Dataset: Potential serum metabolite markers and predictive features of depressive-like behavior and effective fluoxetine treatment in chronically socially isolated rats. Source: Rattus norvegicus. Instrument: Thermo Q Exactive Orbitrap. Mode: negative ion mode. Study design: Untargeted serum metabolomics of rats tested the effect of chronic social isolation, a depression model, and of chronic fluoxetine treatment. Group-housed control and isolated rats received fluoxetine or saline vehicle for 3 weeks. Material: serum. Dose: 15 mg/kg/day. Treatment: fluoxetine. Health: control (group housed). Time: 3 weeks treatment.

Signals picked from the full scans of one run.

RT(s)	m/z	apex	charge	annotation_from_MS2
399	133.015	9.6e5	-
399	280.622	9.3e5	2
399	163.062	7.3e5	1	C6H11O5-
402	216.099	8.9e5	1	C8H15N3O4 [M-H]-
409	61.988	1.7e6	-
412	750.545	5.9e5	1
419	514.285	3.1e7	1
419	885.550	2.2e6	1
419	213.977	1.1e6	2
419	90.028	1.1e6	-
419	179.003	6.0e5	1
422	857.519	1.7e6	1
426	240.019	7.5e5	1
429	861.551	6.4e5	1
432	833.519	1.1e6	1
436	89.025	3.7e7	-
442	105.020	1.2e6	-
449	166.019	5.0e6	1
449	171.078	9.3e5	1
452	205.979	3.0e6	2
452	112.987	1.0e6	-
452	457.236	9.5e5	1
452	429.082	6.8e5	-
452	92.035	6.1e5	-
459	230.988	1.3e6	1
459	197.067	7.1e5	-
459	151.062	6.6e5	-
462	89.025	4.0e7	1
462	294.688	5.4e6	1
462	298.684	1.9e6	1
462	292.691	1.9e6	1
462	222.765	9.3e5	-
462	300.009	6.7e5	1
462	224.763	6.5e5	-
465	80.917	4.4e7	-
465	78.919	4.2e7	-
465	177.870	4.2e6	-
465	160.844	3.6e6	-
465	175.872	2.1e6	-
465	179.868	1.9e6	-
465	158.846	1.8e6	-
465	162.842	1.7e6	-
465	274.822	1.4e6	-
465	276.820	1.3e6	-
465	91.004	9.5e5	-
465	373.773	8.8e5	-
465	375.771	6.5e5	-
465	371.775	6.4e5	-
465	92.035	5.8e5	-
472	462.299	3.9e6	-	C23H46NO6P [M-H]-
472	197.067	9.4e5	1
472	151.062	9.3e5	-
472	460.283	7.8e5	-
476	436.283	2.7e6	-	C21H43NO6P-
476	283.068	8.4e5	-
479	89.025	4.2e7	-
479	124.993	1.1e7	1
479	500.278	4.0e6	1
479	61.988	9.1e5	-
482	480.310	1.2e7	1
482	243.062	9.2e6	1	Pseudouridine, C9H12N2O6 [M-H]-
482	476.278	5.9e6	1	LPE 18:2, C23H44NO7P [M-H]-
482	478.294	3.5e6	1
482	619.289	2.7e6	1
482	87.009	1.6e6	-
482	153.032	8.3e5	-
482	256.059	6.7e5	-
482	346.081	6.6e5	-
482	283.078	6.6e5	-
482	466.294	6.5e5	-
486	452.278	8.9e6	1	LPE 16:0, C21H44NO7P [M-H]-
486	599.321	7.0e6	1
486	336.073	1.8e6	1	C15H14NO8-
486	145.015	9.7e5	1
486	498.289	8.4e5	1
486	149.996	7.8e5	-
486	149.047	7.3e5	-
486	595.289	7.0e5	-	LPI 18:2, C27H49O12P [M-H]-
489	571.289	2.4e6	1	LPI 16:0, C25H49O12P [M-H]-
489	464.314	1.0e6	-
496	89.025	3.3e7	-
496	826.561	3.2e6	1
496	854.592	2.1e6	1	PC 38:4, C46H84NO8P [M+HCOO]-
499	286.104	1.2e6	-
502	802.562	7.9e6	1	PC 34:2, C42H80NO8P [M+HCOO]-
502	830.592	1.8e6	1	PC 36:2, C44H84NO8P [M+HCOO]-
502	544.268	1.4e6	1	C26H43NO9P-
506	164.073	1.1e7	1
506	194.104	8.0e6	1
506	174.100	1.3e6	-
506	209.067	6.2e5	1
509	818.556	2.5e6	1
509	498.289	1.4e6	1
509	778.561	1.1e6	1
509	344.135	6.4e5	-
512	269.088	9.8e5	1
512	92.035	6.9e5	-
516	215.033	5.0e6	1
516	155.011	3.2e6	1
516	149.047	1.9e6	1
516	61.988	1.7e6	-
516	111.021	1.6e6	1
516	242.052	1.2e6	-
516	119.036	1.0e6	1
516	101.025	9.4e5	-
516	71.014	7.8e5	1
519	157.038	8.0e7	1
519	89.025	4.5e7	1
519	114.032	7.7e6	-
519	130.088	2.5e6	-
519	97.005	2.3e6	-
519	145.015	2.2e6	1
519	105.020	2.2e6	1
519	87.009	1.6e6	-
519	133.015	7.7e5	1
522	147.031	9.5e5	-
525	89.025	4.1e7	1
525	272.089	3.0e7	1	C10H14N3O6-
525	226.084	1.4e7	-
525	112.987	1.1e6	1
529	857.676	6.9e5	1	C48H94N2O8P-
535	201.125	2.8e6	1
535	745.551	7.2e5	1
539	167.022	7.3e7	1
539	203.083	5.4e7	1
539	747.566	8.1e6	1
539	256.094	4.9e6	-
539	516.267	2.8e6	1
539	61.988	9.9e5	-
542	253.119	6.2e5	-
545	588.331	2.2e7	1	LPC 20:4, C28H50NO7P [M+HCOO]-
545	612.331	1.8e6	-
545	614.347	1.4e6	-
545	65.372	1.2e6	-
545	63.153	1.1e6	-
545	528.310	8.1e5	-
545	616.363	6.0e5	-
549	568.363	4.3e7	1	LPC 18:0, C26H54NO7P [M+HCOO]-
549	566.347	1.1e7	1	LPC 18:1, C26H52NO7P [M+HCOO]-
549	508.341	1.7e6	1	C25H51NO7P-
552	564.331	2.2e7	1	LPC 18:2, C26H50NO7P [M+HCOO]-
552	181.073	2.6e6	-
552	554.346	1.6e6	1
552	224.024	1.2e6	-
552	62.705	1.2e6	-
552	504.309	1.0e6	1
555	540.331	6.1e7	1	LPC 16:0, C24H50NO7P [M+HCOO]-
555	480.310	5.6e6	1
555	538.315	1.8e6	1
555	148.045	1.8e6	-
555	219.046	1.0e6	-
555	556.318	6.8e5	1
555	584.357	6.0e5	-
558	530.302	3.0e7	1
558	554.302	4.4e6	1
558	558.333	1.8e6	1
558	170.998	1.7e6	1
558	516.286	1.5e6	-
558	528.286	1.5e6	1
558	526.315	1.3e6	1
558	175.026	1.0e6	1
558	710.366	8.3e5	1
558	512.299	6.8e5	-
562	502.271	1.8e6	-	C22H46NO7P [M+Cl]-
562	313.056	8.2e5	-	C13H13O9-
562	594.297	6.4e5	-
565	269.126	2.1e6	-
565	255.822	1.8e6	-
565	257.819	1.7e6	-
565	92.035	9.0e5	-
568	160.843	1.6e7	-
568	278.055	6.0e6	-
568	217.048	3.3e6	-
568	285.062	1.0e6	-
568	195.977	1.0e6	-
568	193.980	7.8e5	-
572	89.025	4.6e7	-
572	71.014	1.2e6	1
575	215.044	3.3e6	-
575	215.042	3.2e6	-
575	146.083	2.2e6	-
575	101.025	2.0e6	-
575	215.048	1.3e6	-
575	214.950	6.0e5	-
578	215.034	5.4e8	1
578	225.062	3.5e7	1
578	179.057	3.0e7	1
578	395.096	3.6e6	1
578	161.047	3.5e6	1
578	113.026	3.4e6	1
578	119.036	3.1e6	-
578	259.130	2.2e6	-	C11H19N2O5-
578	143.036	1.6e6	-
578	217.019	1.3e6	-
578	165.035	1.2e6	-
578	217.022	1.1e6	-
578	131.036	7.8e5	-
578	289.069	7.3e5	-
578	269.088	6.3e5	-
578	116.073	6.1e5	-
581	89.025	5.0e7	1
581	164.837	5.8e6	-
581	92.929	5.8e5	-
584	245.043	5.3e6	-
584	192.081	2.5e6	-
584	247.040	1.8e6	-
584	194.077	7.8e5	-
584	80.975	7.1e5	-
591	72.943	2.2e6	-
591	87.973	1.9e6	-
597	178.065	2.9e6	-
597	329.483	8.4e5	-
597	328.484	7.9e5	-
597	330.481	7.2e5	-
597	354.986	5.8e5	-
601	160.843	8.1e7	-
601	162.840	8.0e7	1
601	197.809	3.5e7	1
601	195.812	2.7e7	-
601	158.848	5.4e6	-
601	70.946	4.5e6	-
601	142.974	4.4e6	-
601	140.977	4.1e6	-
601	195.977	4.1e6	-
601	201.803	3.8e6	-
601	193.980	2.8e6	-
601	166.834	2.4e6	-
601	80.975	2.3e6	-
601	161.844	2.0e6	-
601	89.970	1.8e6	-
601	193.816	1.6e6	-
601	144.971	1.5e6	-
601	112.987	1.3e6	1
601	248.979	1.1e6	-
601	262.013	1.0e6	2
601	301.982	1.0e6	-
601	82.972	1.0e6	-
601	123.951	1.0e6	-
601	125.948	8.6e5	-
601	303.980	8.4e5	-
601	82.955	8.0e5	-
601	462.989	7.9e5	1
601	356.983	7.8e5	-
601	355.984	6.6e5	-
601	246.982	6.4e5	-
601	106.924	6.2e5	-
601	74.940	6.0e5	-
604	134.896	4.4e7	-
604	136.893	1.4e7	-
604	152.049	1.2e7	1
604	135.896	4.6e6	-
604	155.867	3.1e6	-
604	180.067	1.7e6	1
604	116.930	1.7e6	-
604	215.025	1.3e6	-
604	61.988	1.3e6	-
604	128.037	9.2e5	-
604	115.922	6.1e5	-
607	215.034	4.7e8	1
607	71.014	4.5e6	1
607	395.096	4.0e6	-
607	332.112	2.1e6	-
607	172.018	1.4e6	-
607	126.937	1.2e6	-
607	217.022	9.6e5	-
607	217.019	9.6e5	-
607	128.934	8.0e5	-
610	225.062	1.7e8	1
610	179.057	1.3e8	1
610	113.026	1.5e7	1
610	161.047	1.5e7	1
610	119.036	1.4e7	1
610	101.025	1.0e7	1
610	143.036	8.1e6	1
610	87.009	4.3e6	-
610	269.088	4.0e6	1
610	149.047	3.0e6	-
610	131.036	3.0e6	1
610	162.078	1.3e6	-
610	75.009	9.0e5	-
610	165.041	7.4e5	-
610	95.015	5.7e5	-
613	89.025	7.6e7	-
613	275.054	1.8e6	-
613	91.004	1.6e6	-
613	175.026	9.8e5	1
613	177.041	8.8e5	-
613	223.046	6.6e5	-
613	277.051	6.1e5	-
616	133.015	2.8e6	1
616	231.932	1.7e6	-
616	147.031	1.4e6	1	C5H7O5-
616	132.869	1.3e6	-
616	75.009	1.0e6	-
616	207.051	9.8e5	-
616	114.057	7.2e5	1
616	134.866	6.2e5	-
616	242.052	6.2e5	-
620	135.031	1.0e7	1
623	197.809	7.2e6	-
623	195.812	5.8e6	-
623	199.806	3.4e6	-
623	201.803	7.2e5	-
636	89.025	4.3e7	-
636	91.004	1.7e6	-
636	118.932	1.1e6	-
639	128.961	1.0e8	1
639	296.882	1.6e7	1
639	380.844	1.4e7	1
639	464.805	9.7e6	1
639	548.766	7.6e6	1
639	212.922	7.3e6	1
639	632.728	4.8e6	1
639	716.690	3.2e6	1
639	800.651	2.2e6	1
639	172.987	1.2e6	1
639	759.670	6.4e5	-
639	552.762	6.2e5	1
639	636.725	5.9e5	-
653	89.025	3.9e7	1
653	87.009	1.5e6	-
656	206.104	4.5e6	1
656	146.083	9.9e5	-
656	75.009	6.8e5	1
659	135.031	6.4e6	1
659	187.110	8.7e5	1
666	165.041	6.5e5	-
669	124.009	8.5e7	1
669	130.052	1.6e6	-
672	191.996	1.0e7	-
672	327.970	5.1e6	-
672	259.982	3.1e6	-
675	157.013	2.4e6	-
675	112.991	1.6e6	-
675	112.983	1.4e6	-
675	102.958	9.3e5	-
675	112.981	6.0e5	-
678	112.987	2.2e8	1
678	316.948	6.3e7	1
678	248.961	5.9e7	1
678	384.936	4.7e7	1
678	452.923	4.2e7	1
678	180.974	4.2e7	1
678	520.910	3.3e7	1
678	588.898	3.0e7	-
678	186.039	1.2e7	-
678	118.052	8.0e6	1
678	390.001	4.0e6	-
678	322.013	3.4e6	-
678	457.988	3.2e6	-
678	254.026	2.9e6	-
678	525.975	2.7e6	-
678	593.963	2.5e6	-
678	661.951	2.2e6	-
678	65.435	1.3e6	-
678	693.412	1.1e6	-
678	761.400	1.0e6	-
678	590.902	1.0e6	-
678	746.394	9.9e5	-
678	602.913	9.9e5	1
678	466.938	9.6e5	-
678	767.914	9.5e5	-
678	534.926	9.3e5	-
678	712.401	9.1e5	-
678	72.990	8.7e5	-
678	330.964	7.8e5	-
678	398.951	7.6e5	-
678	156.029	6.8e5	-
678	631.940	6.6e5	-
678	726.878	6.1e5	-
678	191.050	6.0e5	-
685	198.050	7.6e6	-
685	88.041	3.0e6	-
685	402.012	3.0e6	-
685	469.999	2.9e6	-
685	334.025	2.8e6	-
685	173.094	2.0e6	-
685	605.974	2.0e6	-
685	733.411	1.0e6	-
685	241.081	1.0e6	-
685	699.418	8.0e5	2
685	801.400	7.4e5	-
685	665.424	6.6e5	-
688	112.983	1.4e6	-
691	589.901	3.0e6	-
691	826.854	2.9e6	1
691	725.375	2.1e6	2
691	759.369	1.6e6	2
691	623.394	1.3e6	1
691	827.356	8.6e5	2
691	697.887	6.3e5	-
695	656.886	2.5e7	1
695	724.873	1.9e7	1
695	792.861	1.3e7	1
695	690.879	7.5e6	1
695	758.867	6.3e6	1
695	622.892	5.5e6	-
695	860.848	4.0e6	1
695	657.387	1.8e6	-
695	691.381	1.7e6	2
